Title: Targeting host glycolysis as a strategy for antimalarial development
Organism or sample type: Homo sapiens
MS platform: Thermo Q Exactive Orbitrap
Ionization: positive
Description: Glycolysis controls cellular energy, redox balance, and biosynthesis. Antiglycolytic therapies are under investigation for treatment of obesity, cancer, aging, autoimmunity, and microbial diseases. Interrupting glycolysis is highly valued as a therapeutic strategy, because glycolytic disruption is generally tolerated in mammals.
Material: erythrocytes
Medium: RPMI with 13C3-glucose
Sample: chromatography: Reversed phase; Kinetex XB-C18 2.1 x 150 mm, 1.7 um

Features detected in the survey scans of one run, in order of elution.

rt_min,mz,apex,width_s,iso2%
1.11,362.926,1.8e5,3,-
1.11,358.999,1.4e5,4,-
1.11,79.991,1.2e5,5,-
1.11,430.914,1.0e5,3,-
1.11,167.079,9.9e4,3,-
1.13,344.984,2.6e5,5,-
1.14,108.949,2.6e5,5,-
1.14,171.053,2.5e5,5,-
1.14,150.977,1.7e5,6,-
1.14,496.932,1.5e5,3,-
1.14,836.745,1.4e5,3,-
1.14,187.073,1.4e5,5,-
1.14,722.732,1.1e5,3,-
1.15,188.052,2.0e5,5,-
1.15,185.042,2.0e5,5,-
1.15,351.099,1.8e5,5,-
1.15,302.144,1.7e5,6,-
1.15,194.033,1.7e5,6,-
1.15,429.240,1.5e5,6,-
1.15,225.064,1.0e5,5,-
1.16,325.177,2.4e5,8,-
1.16,249.052,2.4e5,6,-
1.17,170.092,2.0e5,4,-
1.25,293.025,1.8e5,6,-
1.25,315.007,1.5e5,4,-
1.25,280.063,1.3e5,4,-
1.26,269.574,2.1e5,4,-
1.26,268.069,2.1e5,6,-
1.27,193.961,2.4e5,6,-
1.27,301.141,2.3e5,3,-
1.27,144.081,2.0e5,3,-
1.27,454.273,2.0e5,4,-
1.27,139.017,1.7e5,6,-
1.29,203.223,2.3e5,13,-
1.29,221.077,1.9e5,4,-
1.30,246.614,2.5e5,6,-
1.30,186.016,2.1e5,2,-
1.30,219.973,2.1e5,11,-
1.30,246.931,1.9e5,5,-
1.31,93.038,2.2e5,3,-
1.32,265.978,2.1e5,6,-
1.32,221.005,1.7e5,10,-
1.32,160.031,1.1e5,3,-
1.33,137.476,2.3e5,8,-
1.33,257.963,2.1e5,4,-
1.33,65.002,2.0e5,19,-
1.35,277.054,2.0e5,5,-
1.35,241.991,1.9e5,15,-
1.35,147.984,1.6e5,14,-
1.36,176.510,2.3e5,12,-
1.36,153.010,2.1e5,7,-
1.39,176.969,1.8e5,11,-
1.41,149.060,1.8e5,3,-
1.42,192.159,1.6e5,8,-
1.42,134.920,1.4e5,6,-
1.42,263.954,1.2e5,7,-
1.43,313.027,2.1e5,6,-
1.43,257.003,1.8e5,3,-
1.43,230.960,1.6e5,7,-
1.43,227.957,1.4e5,4,-
1.46,157.048,2.0e5,13,-
1.47,212.934,1.5e5,3,-
1.49,274.965,1.3e5,12,-
1.50,292.959,1.8e5,6,-
1.51,238.092,1.3e5,4,-
1.53,233.078,1.6e5,8,-
1.53,303.953,1.6e5,6,-
1.55,180.946,1.4e5,5,-
1.55,193.953,1.3e5,11,-
1.55,187.108,1.2e5,7,-
1.58,340.046,8.9e4,4,-
1.60,153.066,7.4e4,4,-
1.62,236.975,2.2e5,6,-
1.62,111.021,1.0e5,5,-
1.62,205.097,9.7e4,4,-
1.63,278.080,2.6e5,4,-
1.63,115.095,2.4e5,5,-
1.63,198.957,8.0e4,16,-
1.64,196.957,2.1e5,22,-
1.64,221.973,1.8e5,11,-
1.65,119.050,1.7e5,5,-
1.65,156.966,5.9e4,3,-
1.67,173.523,1.8e5,5,-
1.68,637.157,1.9e5,4,-
1.68,362.010,1.6e5,6,-
1.68,115.112,8.1e4,3,-
1.68,181.044,7.6e4,4,-
1.69,142.032,2.3e5,4,-
1.69,76.022,2.1e5,7,-
1.69,222.112,2.1e5,4,-
1.69,340.081,2.0e5,6,-
1.69,324.412,2.0e5,4,-
1.69,116.017,1.8e5,3,-
1.70,451.034,2.4e5,4,-
1.70,245.059,2.0e5,4,-
1.70,350.102,1.9e5,5,-
1.70,361.002,1.9e5,5,-
1.70,68.352,1.8e5,3,-
1.70,175.119,1.6e5,11,-
1.70,165.938,1.5e5,3,-
1.70,307.083,1.5e5,4,-
1.70,364.011,9.2e4,4,-
1.71,311.996,2.4e5,4,-
1.71,161.092,2.1e5,5,-
1.71,230.982,1.1e5,6,-
1.71,236.992,8.2e4,3,-
1.72,119.018,1.7e5,5,-
1.72,128.986,1.6e5,4,-
1.72,205.987,1.4e5,4,-
1.72,219.018,8.4e4,6,-
1.72,187.985,8.2e4,5,-
1.72,333.064,7.8e4,6,-
1.72,146.996,7.2e4,9,-
1.72,209.153,6.4e4,8,-
1.73,174.992,2.3e5,4,-
1.73,207.000,1.6e5,4,-
1.73,248.147,1.4e5,7,-
1.73,165.091,7.1e4,6,-
1.73,207.967,6.9e4,4,-
1.74,157.042,1.7e5,4,-
1.74,140.071,1.5e5,6,-
1.74,71.050,1.0e5,8,-
1.74,158.042,8.1e4,7,-
1.74,159.084,7.5e4,13,-
1.74,119.090,6.6e4,5,-
1.75,219.972,2.1e5,12,-
1.75,342.073,2.0e5,3,-
1.75,209.964,8.3e4,16,-
1.75,153.066,7.9e4,8,-
1.75,419.315,5.6e4,3,-
1.75,191.977,4.8e4,7,-
1.76,121.029,2.3e5,6,-
1.76,317.115,2.0e5,6,-
1.76,167.143,1.3e5,9,-
1.76,133.101,8.5e4,10,-
1.76,287.162,7.4e4,4,-
1.76,117.960,7.1e4,8,-
1.76,264.968,6.5e4,10,-
1.76,176.009,6.2e4,3,-
1.76,124.076,5.1e4,4,-
1.77,98.512,2.1e5,9,-
1.77,470.143,2.1e5,5,-
1.77,132.097,1.9e5,6,-
1.77,217.107,1.9e5,5,-
1.77,78.994,1.6e5,4,-
1.77,107.050,1.5e5,4,-
1.77,205.097,7.1e4,6,-
1.77,201.123,6.1e4,20,-
1.77,107.998,5.9e4,5,-
1.79,157.028,1.9e5,5,-
1.79,139.021,1.7e5,7,-
1.79,127.050,1.5e5,4,-
1.79,227.164,8.6e4,13,-
1.79,140.996,7.3e4,6,-
1.79,214.090,4.6e4,6,-
1.79,145.954,3.4e4,6,-
1.80,349.073,1.3e5,7,-
1.80,242.983,7.7e4,10,-
1.80,118.006,7.0e4,6,-
1.80,143.118,4.8e4,6,-
1.80,185.117,4.1e4,4,-
1.82,72.082,9.6e4,7,-
1.82,219.174,6.4e4,8,-
1.82,191.164,5.4e4,7,-
1.83,147.044,2.4e5,9,-
1.83,122.060,2.2e5,6,-
1.83,110.020,1.2e5,4,-
1.83,183.138,7.4e4,5,-
1.83,128.082,5.6e4,6,-
1.83,215.139,5.0e4,10,-
1.83,153.102,5.0e4,9,-
1.85,197.944,1.0e5,8,-
1.85,221.948,5.4e4,9,-
1.86,117.006,1.4e5,8,-
1.86,108.001,1.2e5,4,-
1.86,144.982,5.3e4,15,-
1.86,142.123,3.9e4,5,-
1.88,112.018,1.6e5,4,-
1.88,85.066,1.5e5,5,-
1.89,154.967,1.0e5,61,-
1.90,163.115,1.2e5,7,-
1.90,287.162,1.0e5,6,-
1.90,178.071,9.3e4,6,-
1.91,89.072,1.0e5,4,-
1.91,148.097,4.5e4,10,-
1.92,350.101,1.6e5,4,-
1.92,76.999,1.3e5,10,-
1.92,137.071,8.3e4,6,-
1.92,241.216,4.7e4,15,-
1.92,168.065,4.6e4,6,-
1.93,292.102,1.3e5,7,-
1.93,218.139,1.2e5,10,-
1.93,134.979,9.3e4,23,-
1.93,213.959,9.2e4,16,-
1.93,177.958,9.0e4,4,-
1.93,144.957,8.7e4,7,-
1.93,153.055,8.4e4,4,-
1.93,161.012,8.3e4,8,-
1.93,130.123,5.0e4,12,-
1.93,126.972,4.7e4,14,-
